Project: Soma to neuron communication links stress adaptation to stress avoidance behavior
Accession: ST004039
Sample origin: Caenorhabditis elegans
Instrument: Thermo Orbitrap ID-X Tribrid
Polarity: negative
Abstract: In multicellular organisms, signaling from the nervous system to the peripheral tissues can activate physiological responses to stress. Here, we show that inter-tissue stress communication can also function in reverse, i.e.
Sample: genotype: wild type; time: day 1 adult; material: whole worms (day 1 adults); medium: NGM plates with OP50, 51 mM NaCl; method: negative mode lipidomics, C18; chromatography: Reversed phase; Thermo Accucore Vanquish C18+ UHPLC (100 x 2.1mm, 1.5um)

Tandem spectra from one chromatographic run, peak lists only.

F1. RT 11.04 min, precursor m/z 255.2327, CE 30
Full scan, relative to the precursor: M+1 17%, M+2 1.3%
m/z | RA
211.1338 | 5
255.2324 | 999

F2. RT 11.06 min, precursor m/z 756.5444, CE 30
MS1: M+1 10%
m/z | RA
103.1421 | 77
267.2325 | 370
268.2368 | 270
268.7626 | 88
269.2403 | 143
279.2325 | 839
280.2365 | 999
281.2402 | 450
665.5800 | 94
756.5447 | 178

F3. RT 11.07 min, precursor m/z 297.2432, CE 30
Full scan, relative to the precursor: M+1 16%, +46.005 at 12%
m/z | RA
215.0209 | 39
297.2433 | 999

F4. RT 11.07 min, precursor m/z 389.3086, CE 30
m/z | RA
59.0138 | 999
87.0085 | 88
131.0902 | 71
155.0899 | 79

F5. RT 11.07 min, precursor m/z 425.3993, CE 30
m/z | RA
59.0139 | 999
97.9449 | 362
425.3972 | 848

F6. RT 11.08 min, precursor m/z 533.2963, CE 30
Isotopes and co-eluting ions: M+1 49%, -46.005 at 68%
m/z | RA
57.7573 | 941
59.0138 | 880
97.0662 | 999
102.4016 | 783
113.5896 | 719
176.3666 | 748
397.2833 | 843

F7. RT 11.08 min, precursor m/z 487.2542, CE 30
m/z | RA
59.0136 | 999
64.7634 | 524
82.0126 | 493
86.6882 | 503
92.4730 | 528
288.3060 | 583

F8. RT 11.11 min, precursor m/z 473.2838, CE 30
m/z | RA
59.0139 | 238
67.2431 | 69
68.4200 | 65
107.2136 | 66
128.6701 | 73
131.4357 | 66
282.3162 | 84
473.2819 | 999

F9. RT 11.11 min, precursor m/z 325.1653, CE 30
m/z | RA
52.4393 | 999

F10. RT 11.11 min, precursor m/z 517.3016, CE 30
m/z | RA
59.0137 | 999
140.1709 | 408
274.4693 | 364
458.4867 | 428

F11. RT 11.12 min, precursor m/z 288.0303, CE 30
m/z | RA
59.0138 | 999
203.9728 | 130
227.9732 | 137
228.9813 | 47

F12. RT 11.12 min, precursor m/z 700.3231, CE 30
m/z | RA
110.9853 | 75
167.0112 | 60
253.2180 | 106
267.2328 | 692
268.2361 | 174
279.2341 | 62
281.2092 | 43
281.2486 | 999
282.2521 | 329

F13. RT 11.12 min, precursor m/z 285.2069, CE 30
m/z | RA
56.0448 | 160
59.0139 | 628
149.9481 | 172
254.2900 | 162
267.1974 | 243
285.2088 | 999

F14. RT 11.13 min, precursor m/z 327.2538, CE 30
m/z | RA
59.0139 | 252
81.1032 | 158
92.8571 | 161
309.2426 | 191
327.2566 | 999

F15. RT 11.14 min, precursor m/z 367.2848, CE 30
m/z | RA
58.8354 | 277
129.9592 | 293
191.1539 | 304
237.4805 | 345
367.2873 | 999

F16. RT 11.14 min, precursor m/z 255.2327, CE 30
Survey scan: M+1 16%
m/z | RA
87.0083 | 7
255.2323 | 999

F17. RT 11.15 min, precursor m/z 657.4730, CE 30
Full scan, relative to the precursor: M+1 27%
m/z | RA
78.4555 | 713
99.5938 | 999
129.2417 | 836
163.1543 | 751
206.4487 | 787

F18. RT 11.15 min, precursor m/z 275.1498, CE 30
m/z | RA
59.0138 | 999
143.0723 | 439
275.1523 | 575

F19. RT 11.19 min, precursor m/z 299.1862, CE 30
m/z | RA
59.0140 | 939
73.0302 | 308
87.0088 | 573
113.0610 | 481
151.8371 | 305
217.0042 | 443
228.1777 | 280
299.1895 | 999

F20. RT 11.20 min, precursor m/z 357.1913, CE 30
m/z | RA
59.0138 | 999
87.0087 | 793
96.1079 | 251
143.0715 | 602
357.1891 | 522

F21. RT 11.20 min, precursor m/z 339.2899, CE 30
m/z | RA
59.0139 | 135
339.2896 | 999

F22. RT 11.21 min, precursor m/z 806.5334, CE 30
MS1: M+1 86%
m/z | RA
241.2185 | 198
267.2338 | 264
268.2372 | 387
281.2490 | 385
295.2650 | 290
296.2675 | 394
301.2183 | 999
302.2186 | 475
419.0271 | 210
732.5530 | 429

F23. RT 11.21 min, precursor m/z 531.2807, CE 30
m/z | RA
59.0139 | 999
64.9288 | 401
99.0452 | 618
138.1001 | 380
168.8629 | 416
189.9643 | 516
267.1517 | 447

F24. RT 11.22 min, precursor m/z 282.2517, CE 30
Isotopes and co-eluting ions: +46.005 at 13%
m/z | RA
60.2639 | 67
70.2696 | 83
72.2006 | 67
251.5099 | 72
282.2515 | 999

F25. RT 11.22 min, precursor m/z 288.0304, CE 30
m/z | RA
59.0138 | 999
203.9728 | 116
227.9727 | 142
228.9808 | 51

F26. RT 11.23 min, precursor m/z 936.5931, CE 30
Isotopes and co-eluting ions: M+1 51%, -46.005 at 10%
m/z | RA
125.9910 | 73
141.0168 | 999
184.8481 | 65
642.5945 | 56

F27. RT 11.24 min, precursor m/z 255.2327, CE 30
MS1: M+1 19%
m/z | RA
87.0083 | 7
255.2323 | 999

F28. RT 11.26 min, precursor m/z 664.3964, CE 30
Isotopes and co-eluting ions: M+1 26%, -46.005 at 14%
m/z | RA
99.0444 | 209
127.9498 | 175
355.7522 | 184
359.1839 | 999

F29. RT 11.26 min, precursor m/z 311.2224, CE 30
m/z | RA
59.0139 | 262
100.1253 | 203
223.2072 | 571
267.1991 | 333
277.7298 | 205
293.2135 | 270
311.2205 | 999

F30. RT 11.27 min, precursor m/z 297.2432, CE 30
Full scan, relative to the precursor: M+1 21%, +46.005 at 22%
m/z | RA
59.0139 | 40
297.2436 | 999

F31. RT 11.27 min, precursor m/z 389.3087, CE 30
m/z | RA
59.0138 | 999
87.3191 | 56
110.4784 | 52
127.6878 | 50
171.4801 | 53
329.1603 | 73

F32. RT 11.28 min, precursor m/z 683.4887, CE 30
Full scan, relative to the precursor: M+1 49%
m/z | RA
78.1037 | 919
84.0670 | 910
88.0957 | 975
123.8441 | 999
252.0276 | 900
310.1916 | 909
345.0613 | 930
422.3846 | 952
493.9288 | 897
611.6351 | 925

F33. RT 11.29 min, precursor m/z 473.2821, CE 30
m/z | RA
51.1552 | 73
59.0138 | 341
69.4578 | 73
87.0086 | 112
96.1613 | 68
121.4518 | 69
473.2812 | 999

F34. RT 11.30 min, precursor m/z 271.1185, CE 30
m/z | RA
59.0137 | 343
271.1190 | 999

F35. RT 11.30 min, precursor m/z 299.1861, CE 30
m/z | RA
59.0137 | 740
87.0088 | 422
203.1560 | 334
208.0883 | 391
299.1897 | 999

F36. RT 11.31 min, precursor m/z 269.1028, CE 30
m/z | RA
269.1408 | 160
269.1772 | 205
269.2126 | 999
269.2496 | 985

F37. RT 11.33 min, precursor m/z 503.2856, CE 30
m/z | RA
59.0138 | 999
503.2835 | 357

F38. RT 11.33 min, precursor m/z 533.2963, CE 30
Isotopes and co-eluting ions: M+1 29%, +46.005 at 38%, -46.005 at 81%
m/z | RA
57.1713 | 499
59.0140 | 999
94.5757 | 457
137.4541 | 450
463.9006 | 431
527.7103 | 567

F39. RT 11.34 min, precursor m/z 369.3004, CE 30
m/z | RA
86.9261 | 954
174.2026 | 798
211.1250 | 999
274.1152 | 936

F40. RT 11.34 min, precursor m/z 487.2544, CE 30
m/z | RA
59.0139 | 999
118.0670 | 323
124.9107 | 304
401.9710 | 290

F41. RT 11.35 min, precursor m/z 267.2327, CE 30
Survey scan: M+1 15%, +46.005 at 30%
m/z | RA
256.2542 | 62
267.2327 | 999

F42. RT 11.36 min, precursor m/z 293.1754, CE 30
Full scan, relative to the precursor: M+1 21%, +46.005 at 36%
m/z | RA
172.1687 | 417
173.0795 | 384
193.1598 | 884
249.1859 | 500
293.1785 | 999

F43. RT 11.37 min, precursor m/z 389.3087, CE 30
m/z | RA
59.0138 | 999
60.5961 | 59
62.9757 | 57
92.7179 | 57
153.7299 | 59
153.7458 | 57
160.0929 | 55

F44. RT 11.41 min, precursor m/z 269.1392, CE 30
m/z | RA
186.8131 | 999

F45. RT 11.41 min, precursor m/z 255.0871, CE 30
m/z | RA
82.0561 | 999
124.1354 | 948

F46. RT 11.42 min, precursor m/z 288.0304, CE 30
m/z | RA
59.0138 | 999
185.9630 | 43
203.9730 | 128
227.9729 | 169

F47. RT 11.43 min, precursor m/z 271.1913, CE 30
m/z | RA
59.0139 | 884
73.0619 | 396
87.0088 | 983
160.0190 | 470
271.1933 | 999

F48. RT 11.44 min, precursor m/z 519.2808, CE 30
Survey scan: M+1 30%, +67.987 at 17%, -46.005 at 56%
m/z | RA
56.9552 | 328
59.0139 | 999
93.0750 | 369
97.0659 | 575
106.9950 | 346
144.8427 | 328
381.1546 | 378
398.8907 | 390
429.2595 | 439

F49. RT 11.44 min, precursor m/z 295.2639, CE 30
m/z | RA
107.0766 | 120
295.2650 | 999

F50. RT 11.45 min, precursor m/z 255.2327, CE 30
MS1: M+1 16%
m/z | RA
87.0087 | 8
255.2324 | 999

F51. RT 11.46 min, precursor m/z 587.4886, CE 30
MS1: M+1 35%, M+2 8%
m/z | RA
71.2974 | 847
94.4510 | 942
104.2510 | 994
106.7760 | 999

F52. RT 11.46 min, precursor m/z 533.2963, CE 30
m/z | RA
59.0138 | 999
97.0659 | 473
99.0453 | 454
499.3718 | 447

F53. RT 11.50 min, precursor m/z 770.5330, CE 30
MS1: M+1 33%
m/z | RA
253.2167 | 644
255.2337 | 206
267.2327 | 139
279.2330 | 999
280.2360 | 397
281.2469 | 373
282.2523 | 256
283.2618 | 203
688.4922 | 139
770.5369 | 186

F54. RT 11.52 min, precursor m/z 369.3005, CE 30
m/z | RA
59.0139 | 297
309.1025 | 182
369.3051 | 999

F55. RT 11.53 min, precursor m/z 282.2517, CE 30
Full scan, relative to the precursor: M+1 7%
m/z | RA
56.4984 | 62
97.0857 | 65
104.7745 | 75
233.4484 | 67
236.4575 | 70
239.1688 | 84
282.2526 | 999

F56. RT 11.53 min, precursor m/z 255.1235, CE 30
m/z | RA
141.8146 | 649
255.1258 | 999

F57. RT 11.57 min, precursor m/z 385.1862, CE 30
m/z | RA
59.0135 | 999
113.0606 | 582
172.9480 | 439
203.1727 | 398
385.1899 | 564

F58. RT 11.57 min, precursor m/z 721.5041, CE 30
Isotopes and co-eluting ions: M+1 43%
m/z | RA
116.8024 | 782
152.0616 | 789
174.4823 | 820
183.4219 | 788
209.7283 | 999
277.2186 | 845

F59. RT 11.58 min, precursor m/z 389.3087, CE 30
m/z | RA
59.0138 | 999
67.7669 | 52
87.0087 | 62
106.2146 | 50
109.4111 | 52
115.2872 | 55
132.4322 | 51
144.5695 | 52
149.0625 | 53
156.7397 | 62

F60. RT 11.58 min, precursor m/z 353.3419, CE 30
m/z | RA
52.9624 | 729
63.9306 | 737
75.8921 | 820
87.0091 | 974
97.9993 | 781
110.0085 | 768
138.0359 | 923
296.9921 | 999

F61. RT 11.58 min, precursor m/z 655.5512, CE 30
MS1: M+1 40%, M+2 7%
m/z | RA
123.1777 | 999

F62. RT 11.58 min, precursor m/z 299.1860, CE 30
m/z | RA
59.0138 | 561
87.0090 | 532
118.0460 | 273
299.1889 | 999

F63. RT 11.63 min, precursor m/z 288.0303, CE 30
m/z | RA
59.0138 | 999
203.9725 | 105
227.9734 | 158

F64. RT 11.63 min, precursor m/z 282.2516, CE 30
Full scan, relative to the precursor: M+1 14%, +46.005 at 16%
m/z | RA
79.0622 | 68
144.8915 | 58
216.1116 | 64
282.2518 | 999

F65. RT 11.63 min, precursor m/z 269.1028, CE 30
m/z | RA
72.9928 | 999

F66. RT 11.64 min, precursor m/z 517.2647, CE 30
m/z | RA
57.0346 | 438
59.0138 | 999
67.0194 | 359
97.0659 | 530
99.0455 | 495
113.0615 | 462
137.9996 | 310
266.9578 | 348

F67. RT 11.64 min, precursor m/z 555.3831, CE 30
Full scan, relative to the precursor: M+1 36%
m/z | RA
112.1298 | 24
130.0909 | 23
235.8555 | 22
433.1212 | 22
555.3835 | 999

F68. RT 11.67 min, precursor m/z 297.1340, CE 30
m/z | RA
144.1913 | 954
297.1341 | 999

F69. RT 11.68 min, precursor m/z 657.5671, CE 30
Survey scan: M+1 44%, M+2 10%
m/z | RA
80.8156 | 793
111.5805 | 799
112.7314 | 790
120.3093 | 751
137.5024 | 765
195.2124 | 999
260.5075 | 899
370.2114 | 778

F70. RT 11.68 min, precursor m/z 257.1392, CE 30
m/z | RA
59.0138 | 588
87.0084 | 272
153.0920 | 608
163.0315 | 247
213.1121 | 262
240.0361 | 231
257.1409 | 999

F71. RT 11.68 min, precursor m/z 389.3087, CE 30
m/z | RA
54.0963 | 47
56.1793 | 50
59.0138 | 999
77.3005 | 50
77.9153 | 51
118.6050 | 58

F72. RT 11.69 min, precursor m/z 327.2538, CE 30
m/z | RA
59.0138 | 391
113.0608 | 202
217.1183 | 163
222.0162 | 199
309.2436 | 238
327.2567 | 999

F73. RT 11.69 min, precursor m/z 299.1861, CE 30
m/z | RA
59.0138 | 791
87.0089 | 650
92.9655 | 257
97.0660 | 245
111.9875 | 216
120.9218 | 252
217.0040 | 464
255.1625 | 223
281.2138 | 283
299.1890 | 999

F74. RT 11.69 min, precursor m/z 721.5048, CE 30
m/z | RA
102.0275 | 418
141.1591 | 366
277.2178 | 899
301.2184 | 999

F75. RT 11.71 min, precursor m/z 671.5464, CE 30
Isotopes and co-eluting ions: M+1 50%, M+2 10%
m/z | RA
76.8335 | 767
138.4944 | 999
261.2033 | 864

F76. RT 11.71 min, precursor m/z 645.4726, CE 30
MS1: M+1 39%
m/z | RA
68.1138 | 769
106.2007 | 887
226.5554 | 772
360.3463 | 792
418.6683 | 835
438.0807 | 999

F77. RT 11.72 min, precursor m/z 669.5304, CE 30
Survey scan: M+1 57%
m/z | RA
151.7677 | 911
179.4085 | 999

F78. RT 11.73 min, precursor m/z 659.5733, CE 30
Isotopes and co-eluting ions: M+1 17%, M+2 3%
m/z | RA
77.4278 | 999
107.9289 | 939

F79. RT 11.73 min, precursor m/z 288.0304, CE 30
m/z | RA
59.0138 | 999
185.9635 | 66
203.9728 | 102
227.9728 | 138

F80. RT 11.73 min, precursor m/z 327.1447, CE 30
m/z | RA
59.0138 | 999
113.9462 | 297
174.9368 | 331
309.2416 | 313
327.1435 | 369

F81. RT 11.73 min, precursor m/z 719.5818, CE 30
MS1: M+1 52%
m/z | RA
121.0293 | 999
149.8299 | 44
652.6804 | 44

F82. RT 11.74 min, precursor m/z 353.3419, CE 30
m/z | RA
58.7564 | 62
60.3454 | 72
173.7318 | 65
175.5211 | 80
178.3472 | 68
243.5380 | 77
309.7825 | 75
353.3449 | 999

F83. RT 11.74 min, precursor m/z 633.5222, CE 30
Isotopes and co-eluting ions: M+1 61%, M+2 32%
m/z | RA
102.0704 | 612
177.8239 | 609
281.2496 | 999
407.2345 | 661

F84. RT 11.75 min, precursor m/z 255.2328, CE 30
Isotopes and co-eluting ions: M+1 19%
m/z | RA
87.0085 | 7
255.2324 | 999

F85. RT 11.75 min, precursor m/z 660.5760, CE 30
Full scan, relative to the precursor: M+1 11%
m/z | RA
96.9161 | 989
137.0818 | 999
449.3513 | 955
534.4200 | 999

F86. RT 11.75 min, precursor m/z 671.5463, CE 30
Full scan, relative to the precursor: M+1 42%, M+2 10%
m/z | RA
75.0087 | 999
85.8693 | 351
87.2960 | 332

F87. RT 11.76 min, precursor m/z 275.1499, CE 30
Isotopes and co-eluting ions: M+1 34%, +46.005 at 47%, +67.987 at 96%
m/z | RA
59.0139 | 971
99.0454 | 300
128.0578 | 306
181.9094 | 323
252.9356 | 305
275.1517 | 999

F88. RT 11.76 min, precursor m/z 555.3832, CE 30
m/z | RA
77.4701 | 349
79.6003 | 310
82.3299 | 288
171.4566 | 341
221.0129 | 294
549.7617 | 324
555.3806 | 999

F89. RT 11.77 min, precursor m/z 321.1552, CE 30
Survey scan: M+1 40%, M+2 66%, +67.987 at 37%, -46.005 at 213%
m/z | RA
59.0138 | 999
77.6524 | 348
183.3862 | 271
223.2237 | 272
231.6591 | 300
286.7990 | 343

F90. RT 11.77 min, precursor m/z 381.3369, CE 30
m/z | RA
381.3401 | 999
476.7688 | 227
2908.7844 | 182
4196.0430 | 213
5088.7881 | 239

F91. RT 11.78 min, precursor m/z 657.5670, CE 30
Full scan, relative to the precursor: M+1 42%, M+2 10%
m/z | RA
90.3401 | 936
127.1925 | 999

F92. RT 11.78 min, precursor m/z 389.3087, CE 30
m/z | RA
59.0138 | 999
62.0752 | 60
69.8681 | 71
78.6804 | 64
87.0089 | 97
87.2440 | 64
115.2332 | 78
118.3503 | 70
134.7533 | 74

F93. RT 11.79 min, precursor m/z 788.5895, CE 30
m/z | RA
122.0981 | 726
281.2494 | 999
700.9468 | 631
702.5610 | 861

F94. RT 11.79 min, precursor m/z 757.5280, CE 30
m/z | RA
100.9336 | 852
267.2342 | 981
281.2513 | 999

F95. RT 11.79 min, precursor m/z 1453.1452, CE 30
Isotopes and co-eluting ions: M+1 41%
m/z | RA
217.3880 | 703
277.2158 | 956
390.7099 | 676
1027.5812 | 999

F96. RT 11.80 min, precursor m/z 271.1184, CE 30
m/z | RA
59.0139 | 480
87.0086 | 539
93.9137 | 303
113.0622 | 324
213.1501 | 334
227.1308 | 392
253.1802 | 344
271.1203 | 999

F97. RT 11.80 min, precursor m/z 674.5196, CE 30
m/z | RA
75.0824 | 377
86.8704 | 357
95.9106 | 323
140.0123 | 555
349.2227 | 355
674.5294 | 999

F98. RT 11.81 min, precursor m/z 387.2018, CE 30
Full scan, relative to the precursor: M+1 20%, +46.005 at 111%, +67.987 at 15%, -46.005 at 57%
m/z | RA
59.0138 | 999
387.2075 | 331

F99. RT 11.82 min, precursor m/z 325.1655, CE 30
m/z | RA
67.0917 | 937
105.1187 | 969
167.8825 | 999

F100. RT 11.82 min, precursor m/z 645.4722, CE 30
m/z | RA
73.3654 | 999
103.4839 | 891
108.6648 | 846
184.0700 | 828
305.6223 | 873
332.1874 | 814
482.7478 | 903
